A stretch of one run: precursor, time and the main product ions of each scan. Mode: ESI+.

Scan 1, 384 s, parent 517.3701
m/z 226.955 intensidad 1422
m/z 252.929 intensidad 1511
m/z 280.877 intensidad 1422
m/z 291.242 intensidad 1866
m/z 295.048 intensidad 1511
m/z 317.210 intensidad 1378
m/z 322.918 intensidad 1911
m/z 371.168 intensidad 1422
m/z 372.154 intensidad 1422
m/z 372.984 intensidad 2044
m/z 394.749 intensidad 1511
m/z 427.175 intensidad 1555
m/z 447.199 intensidad 1644
m/z 448.206 intensidad 1422
m/z 458.239 intensidad 1200
m/z 487.326 intensidad 1378
m/z 515.716 intensidad 1822
m/z 517.371 intensidad 9999

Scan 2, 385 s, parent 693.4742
m/z 111.056 intensidad 1379
m/z 111.118 intensidad 873
m/z 128.955 intensidad 1080
m/z 158.968 intensidad 1586
m/z 213.090 intensidad 920
m/z 222.976 intensidad 989
m/z 224.062 intensidad 897
m/z 250.870 intensidad 989
m/z 325.121 intensidad 965
m/z 355.155 intensidad 897
m/z 365.903 intensidad 873
m/z 366.821 intensidad 920
m/z 370.160 intensidad 897
m/z 371.241 intensidad 965
m/z 379.136 intensidad 851
m/z 572.843 intensidad 1034
m/z 590.981 intensidad 920
m/z 693.478 intensidad 9999

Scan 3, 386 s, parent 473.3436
m/z 155.081 intensidad 3169
m/z 190.099 intensidad 3381
m/z 197.978 intensidad 2113
m/z 200.058 intensidad 2253
m/z 206.903 intensidad 2888
m/z 255.150 intensidad 1760
m/z 269.027 intensidad 2817
m/z 305.154 intensidad 2464
m/z 346.173 intensidad 2817
m/z 351.131 intensidad 2042
m/z 362.204 intensidad 2113
m/z 369.135 intensidad 1831
m/z 407.175 intensidad 3239
m/z 411.767 intensidad 1691
m/z 413.088 intensidad 1971
m/z 430.237 intensidad 2464
m/z 460.415 intensidad 1971
m/z 473.346 intensidad 9999

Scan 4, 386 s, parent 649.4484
m/z 107.969 intensidad 768
m/z 213.104 intensidad 659
m/z 226.949 intensidad 596
m/z 261.130 intensidad 627
m/z 269.249 intensidad 768
m/z 292.898 intensidad 627
m/z 297.261 intensidad 878
m/z 306.107 intensidad 674
m/z 357.236 intensidad 580
m/z 369.184 intensidad 580
m/z 371.158 intensidad 862
m/z 383.248 intensidad 674
m/z 388.879 intensidad 580
m/z 421.170 intensidad 721
m/z 448.918 intensidad 580
m/z 608.430 intensidad 596
m/z 614.015 intensidad 799
m/z 649.451 intensidad 9999

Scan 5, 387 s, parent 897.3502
m/z 156.085 intensidad 2204
m/z 158.971 intensidad 2153
m/z 216.925 intensidad 2102
m/z 228.947 intensidad 2102
m/z 243.156 intensidad 2204
m/z 247.107 intensidad 2461
m/z 274.071 intensidad 2153
m/z 355.726 intensidad 2666
m/z 362.291 intensidad 1897
m/z 371.176 intensidad 1948
m/z 402.161 intensidad 2102
m/z 404.105 intensidad 2307
m/z 458.222 intensidad 1999
m/z 460.169 intensidad 5590
m/z 461.178 intensidad 3383
m/z 489.851 intensidad 2102
m/z 694.395 intensidad 2153
m/z 897.360 intensidad 9999

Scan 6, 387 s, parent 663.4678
m/z 107.965 intensidad 4316
m/z 117.071 intensidad 5366
m/z 256.943 intensidad 3999
m/z 260.902 intensidad 4631
m/z 371.156 intensidad 4631
m/z 380.863 intensidad 3156
m/z 396.959 intensidad 3474
m/z 429.123 intensidad 4211
m/z 470.402 intensidad 5053
m/z 492.847 intensidad 3474
m/z 495.276 intensidad 3264
m/z 496.167 intensidad 4211
m/z 521.082 intensidad 3474
m/z 595.873 intensidad 3369
m/z 605.399 intensidad 3156
m/z 629.893 intensidad 9052
m/z 660.083 intensidad 3579
m/z 663.471 intensidad 9999

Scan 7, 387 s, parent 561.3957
m/z 128.953 intensidad 614
m/z 259.114 intensidad 722
m/z 284.915 intensidad 686
m/z 296.966 intensidad 668
m/z 351.411 intensidad 596
m/z 371.164 intensidad 1300
m/z 373.169 intensidad 632
m/z 374.157 intensidad 614
m/z 410.334 intensidad 668
m/z 449.373 intensidad 993
m/z 465.222 intensidad 596
m/z 477.843 intensidad 596
m/z 515.373 intensidad 668
m/z 522.691 intensidad 596
m/z 526.356 intensidad 650
m/z 552.766 intensidad 541
m/z 558.612 intensidad 939
m/z 561.396 intensidad 9999

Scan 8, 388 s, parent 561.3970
m/z 133.975 intensidad 351
m/z 142.942 intensidad 464
m/z 217.752 intensidad 342
m/z 219.140 intensidad 324
m/z 298.876 intensidad 298
m/z 310.149 intensidad 316
m/z 327.923 intensidad 438
m/z 391.194 intensidad 316
m/z 429.865 intensidad 368
m/z 429.989 intensidad 342
m/z 446.101 intensidad 429
m/z 455.546 intensidad 359
m/z 485.837 intensidad 386
m/z 526.237 intensidad 403
m/z 534.460 intensidad 324
m/z 535.205 intensidad 377
m/z 559.327 intensidad 377
m/z 561.397 intensidad 9999

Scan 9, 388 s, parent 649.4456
m/z 184.899 intensidad 2042
m/z 269.144 intensidad 1937
m/z 293.174 intensidad 1727
m/z 310.886 intensidad 1990
m/z 311.261 intensidad 2146
m/z 362.867 intensidad 1937
m/z 395.944 intensidad 1885
m/z 433.201 intensidad 1727
m/z 439.208 intensidad 1937
m/z 442.832 intensidad 1780
m/z 549.094 intensidad 1990
m/z 581.257 intensidad 2251
m/z 604.395 intensidad 1990
m/z 615.860 intensidad 1990
m/z 617.531 intensidad 1937
m/z 647.487 intensidad 1832
m/z 647.928 intensidad 1727
m/z 649.447 intensidad 9999

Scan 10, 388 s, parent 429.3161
m/z 110.974 intensidad 5000
m/z 145.079 intensidad 7750
m/z 278.956 intensidad 4000
m/z 282.023 intensidad 5124
m/z 286.075 intensidad 3626
m/z 309.074 intensidad 1375
m/z 311.293 intensidad 9999
m/z 318.903 intensidad 4875
m/z 324.332 intensidad 4252
m/z 363.876 intensidad 5000
m/z 369.150 intensidad 5626
m/z 371.164 intensidad 6128

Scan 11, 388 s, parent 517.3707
m/z 141.982 intensidad 4323
m/z 143.022 intensidad 2883
m/z 158.968 intensidad 3693
m/z 180.923 intensidad 4323
m/z 203.093 intensidad 1081
m/z 249.151 intensidad 3154
m/z 257.109 intensidad 2702
m/z 260.092 intensidad 3154
m/z 293.171 intensidad 2252
m/z 315.185 intensidad 4865
m/z 371.154 intensidad 2342
m/z 381.193 intensidad 3693
m/z 392.853 intensidad 2162
m/z 423.161 intensidad 3064
m/z 430.236 intensidad 2702
m/z 433.914 intensidad 2522
m/z 454.930 intensidad 3332
m/z 517.373 intensidad 9999

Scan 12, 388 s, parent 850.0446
m/z 133.987 intensidad 2942
m/z 158.960 intensidad 2705
m/z 341.096 intensidad 2705
m/z 366.817 intensidad 2118
m/z 369.161 intensidad 2412
m/z 371.173 intensidad 2235
m/z 412.930 intensidad 2059
m/z 466.898 intensidad 3059
m/z 497.941 intensidad 2235
m/z 498.261 intensidad 2646
m/z 561.193 intensidad 2059
m/z 564.101 intensidad 2235
m/z 649.053 intensidad 2470
m/z 690.717 intensidad 2883
m/z 782.309 intensidad 2118
m/z 807.990 intensidad 4882
m/z 808.003 intensidad 9999
m/z 808.115 intensidad 2118

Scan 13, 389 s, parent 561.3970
m/z 115.000 intensidad 305
m/z 133.090 intensidad 399
m/z 142.934 intensidad 367
m/z 230.934 intensidad 313
m/z 257.112 intensidad 336
m/z 293.181 intensidad 383
m/z 302.981 intensidad 344
m/z 310.847 intensidad 313
m/z 313.188 intensidad 320
m/z 331.211 intensidad 305
m/z 335.251 intensidad 360
m/z 388.792 intensidad 344
m/z 399.962 intensidad 360
m/z 401.935 intensidad 352
m/z 483.121 intensidad 328
m/z 516.783 intensidad 320
m/z 542.375 intensidad 563
m/z 561.396 intensidad 9999

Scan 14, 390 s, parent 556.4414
m/z 121.100 intensidad 3913
m/z 127.148 intensidad 1449
m/z 156.942 intensidad 6088
m/z 212.872 intensidad 7099
m/z 243.091 intensidad 4492
m/z 264.922 intensidad 5795
m/z 289.122 intensidad 7968
m/z 289.150 intensidad 4057
m/z 308.906 intensidad 2463
m/z 339.176 intensidad 5073
m/z 365.944 intensidad 5654
m/z 371.286 intensidad 4492
m/z 372.073 intensidad 1449
m/z 373.164 intensidad 4204
m/z 423.324 intensidad 8114
m/z 457.272 intensidad 3479
m/z 458.345 intensidad 5219
m/z 554.372 intensidad 9999

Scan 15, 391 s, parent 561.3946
m/z 135.007 intensidad 9999
m/z 139.966 intensidad 6609
m/z 250.183 intensidad 5713
m/z 253.087 intensidad 7323
m/z 264.932 intensidad 7323
m/z 287.895 intensidad 7501
m/z 299.151 intensidad 7501
m/z 299.309 intensidad 5713
m/z 339.162 intensidad 6788
m/z 357.146 intensidad 8750
m/z 371.168 intensidad 7501
m/z 384.296 intensidad 7501
m/z 410.410 intensidad 5535
m/z 441.229 intensidad 6431
m/z 464.853 intensidad 6070
m/z 525.251 intensidad 8750
m/z 553.370 intensidad 5535
m/z 559.412 intensidad 5535

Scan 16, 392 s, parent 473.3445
m/z 105.954 intensidad 339
m/z 107.048 intensidad 315
m/z 119.002 intensidad 298
m/z 124.934 intensidad 347
m/z 128.955 intensidad 315
m/z 134.931 intensidad 298
m/z 196.806 intensidad 379
m/z 233.076 intensidad 355
m/z 283.304 intensidad 435
m/z 291.034 intensidad 411
m/z 333.046 intensidad 306
m/z 350.079 intensidad 452
m/z 351.138 intensidad 403
m/z 389.295 intensidad 403
m/z 405.201 intensidad 379
m/z 430.335 intensidad 387
m/z 471.818 intensidad 443
m/z 473.344 intensidad 9999

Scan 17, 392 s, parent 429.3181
m/z 119.045 intensidad 1098
m/z 184.888 intensidad 1068
m/z 220.066 intensidad 1483
m/z 227.897 intensidad 1216
m/z 239.855 intensidad 1335
m/z 241.217 intensidad 1632
m/z 251.071 intensidad 1009
m/z 253.068 intensidad 1365
m/z 273.165 intensidad 1216
m/z 311.290 intensidad 2790
m/z 312.302 intensidad 1276
m/z 323.877 intensidad 1603
m/z 359.685 intensidad 1098
m/z 371.161 intensidad 1157
m/z 371.735 intensidad 1157
m/z 378.253 intensidad 1306
m/z 384.019 intensidad 1365
m/z 429.318 intensidad 9999

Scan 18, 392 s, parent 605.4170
m/z 155.102 intensidad 3798
m/z 176.033 intensidad 3999
m/z 226.964 intensidad 3100
m/z 264.883 intensidad 3899
m/z 268.906 intensidad 3401
m/z 272.012 intensidad 3100
m/z 332.843 intensidad 3701
m/z 345.007 intensidad 3300
m/z 347.863 intensidad 3701
m/z 349.276 intensidad 3401
m/z 352.665 intensidad 1899
m/z 361.272 intensidad 4299
m/z 383.162 intensidad 4799
m/z 425.656 intensidad 500
m/z 583.226 intensidad 2700
m/z 603.407 intensidad 5297
m/z 603.456 intensidad 2900
m/z 605.413 intensidad 9999

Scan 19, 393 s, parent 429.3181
m/z 135.030 intensidad 615
m/z 145.929 intensidad 555
m/z 173.124 intensidad 690
m/z 175.052 intensidad 704
m/z 192.121 intensidad 674
m/z 196.892 intensidad 555
m/z 269.026 intensidad 600
m/z 281.141 intensidad 674
m/z 299.337 intensidad 674
m/z 300.923 intensidad 525
m/z 311.299 intensidad 1739
m/z 333.842 intensidad 735
m/z 334.169 intensidad 809
m/z 346.380 intensidad 795
m/z 351.029 intensidad 779
m/z 408.875 intensidad 495
m/z 420.185 intensidad 555
m/z 429.319 intensidad 9999

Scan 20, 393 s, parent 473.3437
m/z 110.097 intensidad 1359
m/z 113.027 intensidad 2553
m/z 128.955 intensidad 1413
m/z 138.962 intensidad 2717
m/z 218.063 intensidad 1793
m/z 244.928 intensidad 2010
m/z 255.086 intensidad 2282
m/z 259.005 intensidad 1631
m/z 310.286 intensidad 2282
m/z 319.974 intensidad 1413
m/z 340.960 intensidad 1413
m/z 350.165 intensidad 1793
m/z 352.814 intensidad 2174
m/z 371.148 intensidad 2174
m/z 392.064 intensidad 2174
m/z 399.166 intensidad 1467
m/z 462.248 intensidad 2717
m/z 473.343 intensidad 9999

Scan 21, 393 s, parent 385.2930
m/z 97.027 intensidad 1133
m/z 112.027 intensidad 167
m/z 153.049 intensidad 1133
m/z 163.138 intensidad 1466
m/z 173.119 intensidad 1333
m/z 210.887 intensidad 1300
m/z 239.763 intensidad 967
m/z 258.889 intensidad 1067
m/z 302.060 intensidad 1433
m/z 342.255 intensidad 1033
m/z 385.290 intensidad 9999

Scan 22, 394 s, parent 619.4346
m/z 184.882 intensidad 2385
m/z 209.981 intensidad 2661
m/z 239.098 intensidad 3486
m/z 242.929 intensidad 5595
m/z 243.935 intensidad 3852
m/z 286.206 intensidad 3486
m/z 310.882 intensidad 3120
m/z 346.388 intensidad 3027
m/z 423.836 intensidad 1284
m/z 462.419 intensidad 3852
m/z 475.565 intensidad 3027
m/z 521.272 intensidad 2844
m/z 546.346 intensidad 917
m/z 561.395 intensidad 2202
m/z 581.924 intensidad 1101
m/z 595.406 intensidad 3210
m/z 617.535 intensidad 1743
m/z 619.438 intensidad 9999

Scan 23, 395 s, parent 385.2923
m/z 101.058 intensidad 842
m/z 111.041 intensidad 998
m/z 113.977 intensidad 1020
m/z 143.084 intensidad 1308
m/z 153.054 intensidad 887
m/z 181.011 intensidad 576
m/z 207.224 intensidad 798
m/z 231.084 intensidad 931
m/z 236.238 intensidad 687
m/z 251.197 intensidad 665
m/z 255.201 intensidad 798
m/z 282.815 intensidad 1042
m/z 324.214 intensidad 776
m/z 326.788 intensidad 1286
m/z 328.175 intensidad 1153
m/z 361.409 intensidad 975
m/z 385.293 intensidad 9999

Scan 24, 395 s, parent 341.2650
m/z 133.952 intensidad 7167
m/z 134.104 intensidad 9999
m/z 190.788 intensidad 943
m/z 197.038 intensidad 9057
m/z 233.116 intensidad 9624
m/z 240.219 intensidad 6980

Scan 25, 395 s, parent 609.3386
m/z 113.963 intensidad 864
m/z 173.132 intensidad 902
m/z 221.101 intensidad 845
m/z 248.869 intensidad 748
m/z 269.226 intensidad 825
m/z 297.195 intensidad 825
m/z 324.845 intensidad 921
m/z 373.207 intensidad 959
m/z 515.273 intensidad 787
m/z 519.197 intensidad 1036
m/z 541.430 intensidad 845
m/z 545.922 intensidad 998
m/z 559.369 intensidad 748
m/z 565.274 intensidad 748
m/z 586.277 intensidad 806
m/z 587.367 intensidad 787
m/z 606.389 intensidad 959
m/z 609.336 intensidad 9999

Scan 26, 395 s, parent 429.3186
m/z 131.999 intensidad 1188
m/z 170.030 intensidad 1226
m/z 210.116 intensidad 1532
m/z 211.758 intensidad 996
m/z 226.970 intensidad 1456
m/z 229.098 intensidad 651
m/z 250.835 intensidad 1149
m/z 257.093 intensidad 1341
m/z 289.810 intensidad 1034
m/z 292.861 intensidad 1073
m/z 307.868 intensidad 1188
m/z 311.297 intensidad 4177
m/z 312.302 intensidad 2452
m/z 381.282 intensidad 1073
m/z 384.000 intensidad 1877
m/z 417.761 intensidad 1341
m/z 419.867 intensidad 690
m/z 429.318 intensidad 9999

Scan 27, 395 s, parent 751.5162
m/z 129.992 intensidad 1869
m/z 158.970 intensidad 2273
m/z 195.109 intensidad 2474
m/z 226.952 intensidad 3081
m/z 252.986 intensidad 2273
m/z 265.956 intensidad 2273
m/z 372.158 intensidad 2020
m/z 385.292 intensidad 2273
m/z 404.272 intensidad 2374
m/z 440.782 intensidad 3081
m/z 463.138 intensidad 2020
m/z 477.120 intensidad 2273
m/z 554.878 intensidad 1869
m/z 696.357 intensidad 1970
m/z 710.395 intensidad 1869
m/z 710.461 intensidad 2374
m/z 711.378 intensidad 2929
m/z 751.523 intensidad 9999

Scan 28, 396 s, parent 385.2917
m/z 129.047 intensidad 2617
m/z 129.990 intensidad 4392
m/z 171.083 intensidad 2710
m/z 194.870 intensidad 3552
m/z 197.133 intensidad 2898
m/z 202.116 intensidad 4018
m/z 217.922 intensidad 3457
m/z 231.260 intensidad 934
m/z 283.257 intensidad 4206
m/z 327.962 intensidad 1308
m/z 343.132 intensidad 2710
m/z 349.432 intensidad 467
m/z 385.293 intensidad 9999

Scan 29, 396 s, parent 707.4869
m/z 187.024 intensidad 1326
m/z 302.195 intensidad 1066
m/z 302.842 intensidad 1066
m/z 337.058 intensidad 1124
m/z 349.848 intensidad 1239
m/z 350.899 intensidad 1412
m/z 358.942 intensidad 1355
m/z 365.176 intensidad 1124
m/z 371.158 intensidad 1355
m/z 409.185 intensidad 1383
m/z 420.132 intensidad 1815
m/z 421.116 intensidad 1153
m/z 422.183 intensidad 1268
m/z 500.912 intensidad 1066
m/z 606.869 intensidad 1124
m/z 617.609 intensidad 1124
m/z 627.711 intensidad 1095
m/z 707.488 intensidad 9999

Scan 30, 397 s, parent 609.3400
m/z 158.965 intensidad 7211
m/z 188.106 intensidad 7704
m/z 200.957 intensidad 7050
m/z 213.014 intensidad 5903
m/z 242.948 intensidad 5082
m/z 283.267 intensidad 9506
m/z 293.027 intensidad 6884
m/z 309.207 intensidad 6064
m/z 322.864 intensidad 6391
m/z 323.200 intensidad 6064
m/z 347.184 intensidad 6557
m/z 399.202 intensidad 6557
m/z 451.295 intensidad 4917
m/z 561.089 intensidad 5082
m/z 605.423 intensidad 5576
m/z 606.404 intensidad 6064
m/z 606.878 intensidad 6230
m/z 609.340 intensidad 9999

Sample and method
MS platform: maXis
Method: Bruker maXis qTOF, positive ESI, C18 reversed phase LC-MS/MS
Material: natural product library compound MLS000697730
Run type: standard
Dataset: NIH Natural Products Library
